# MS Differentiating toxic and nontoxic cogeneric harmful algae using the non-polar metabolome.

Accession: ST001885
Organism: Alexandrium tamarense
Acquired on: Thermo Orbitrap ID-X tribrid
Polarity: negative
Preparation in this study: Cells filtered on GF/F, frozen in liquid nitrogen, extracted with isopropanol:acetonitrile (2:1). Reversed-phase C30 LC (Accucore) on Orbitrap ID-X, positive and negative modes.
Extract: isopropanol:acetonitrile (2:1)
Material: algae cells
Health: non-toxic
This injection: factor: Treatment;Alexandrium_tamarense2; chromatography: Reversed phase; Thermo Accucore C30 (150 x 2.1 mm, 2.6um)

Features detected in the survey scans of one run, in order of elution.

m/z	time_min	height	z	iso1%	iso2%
567.426	2.40	2.6e5	1	56	-
783.426	2.40	2.6e5	-	-	-
927.494	2.40	2.6e5	1	47	-
469.318	2.40	2.5e5	-	-	-
951.493	2.40	2.5e5	-	-	-
583.457	2.40	2.4e5	1	44	-
553.412	2.40	2.4e5	-	-	-
655.442	2.40	2.3e5	-	-	-
621.473	2.40	2.2e5	-	-	-
255.233	2.40	2.2e5	-	-	-
579.463	2.40	2.1e5	-	-	-
607.385	2.40	2.1e5	-	-	-
775.477	2.40	2.1e5	-	-	-
463.380	2.40	2.0e5	-	-	-
651.484	2.40	2.0e5	-	-	-
700.419	2.40	2.0e5	-	-	-
783.490	2.40	1.9e5	-	-	-
1053.520	2.40	1.9e5	-	-	-
700.446	2.40	1.9e5	-	-	-
679.515	2.40	1.9e5	-	-	-
788.472	2.40	1.9e5	-	-	-
695.510	2.40	1.8e5	-	-	-
813.493	2.40	1.8e5	-	-	-
773.461	2.40	1.8e5	-	-	-
901.510	2.40	1.8e5	-	-	-
701.427	2.40	1.7e5	-	-	-
569.442	2.40	1.7e5	-	-	-
933.481	2.40	1.5e5	-	-	-
494.394	2.40	1.4e5	-	-	-
714.443	2.40	1.4e5	-	-	-
723.469	2.40	1.4e5	-	-	-
683.510	2.40	1.3e5	-	-	-
635.489	2.40	1.3e5	-	-	-
698.467	2.41	6.3e5	1	57	-
481.391	2.41	5.9e5	1	36	-
567.462	2.41	5.9e5	1	42	-
297.244	2.41	5.6e5	-	-	-
383.316	2.41	4.8e5	-	-	-
669.354	2.41	4.6e5	-	-	-
423.348	2.41	4.5e5	1	38	-
173.435	2.41	4.5e5	-	-	-
565.447	2.41	4.5e5	1	41	-
869.473	2.41	4.5e5	1	61	-
742.430	2.41	4.5e5	-	-	-
597.413	2.41	4.1e5	-	-	-
786.428	2.41	4.1e5	-	-	-
551.433	2.41	4.1e5	-	-	-
893.538	2.41	4.0e5	-	-	-
929.559	2.41	4.0e5	-	-	-
401.291	2.41	3.9e5	-	-	-
779.462	2.41	3.6e5	-	-	-
353.306	2.41	3.4e5	-	-	-
441.359	2.41	3.4e5	-	-	-
539.433	2.41	3.3e5	-	-	-
397.369	2.41	3.2e5	-	-	-
581.478	2.41	2.9e5	-	-	-
325.184	2.41	2.8e5	-	-	-
826.532	2.41	2.8e5	-	-	-
687.337	2.41	2.7e5	-	-	-
539.397	2.41	2.6e5	-	-	-
497.386	2.41	2.6e5	-	-	-
607.458	2.41	2.5e5	-	-	-
355.285	2.41	2.5e5	-	-	-
384.320	2.41	2.3e5	-	-	-
481.427	2.41	2.2e5	-	-	-
611.489	2.41	2.2e5	-	-	-
513.417	2.41	2.2e5	-	-	-
623.452	2.41	2.1e5	-	-	-
665.500	2.41	2.1e5	-	-	-
895.554	2.41	2.1e5	1	87	-
471.333	2.41	2.0e5	-	-	-
593.442	2.41	1.9e5	-	-	-
285.244	2.41	1.7e5	-	-	-
625.505	2.41	1.6e5	-	-	-
597.473	2.41	1.5e5	-	-	-
341.269	2.41	1.3e5	-	-	-
721.453	2.41	1.3e5	-	-	-
975.547	2.41	1.2e5	-	-	-
511.365	2.41	1.1e5	-	-	-
706.430	2.41	1.1e5	-	-	-
728.451	2.42	4.8e5	-	-	-
609.401	2.42	4.8e5	-	-	-
399.312	2.42	4.8e5	-	-	-
535.438	2.42	3.8e5	1	42	-
530.353	2.42	3.2e5	-	-	-
521.422	2.42	3.1e5	-	-	-
467.411	2.42	2.6e5	-	-	-
527.433	2.42	2.5e5	-	-	-
483.333	2.42	1.9e5	-	-	-
714.462	2.42	1.8e5	-	-	-
679.479	2.42	1.7e5	-	-	-
541.449	2.42	1.7e5	-	-	-
579.426	2.42	1.7e5	-	-	-
555.463	2.42	1.2e5	-	-	-
812.517	2.43	6.5e5	-	-	-
397.296	2.43	6.1e5	1	25	-
883.590	2.43	6.0e5	1	59	-
1012.929	2.43	5.9e5	1	29	-
391.262	2.43	3.9e5	-	-	-
834.514	2.43	3.0e5	-	-	-
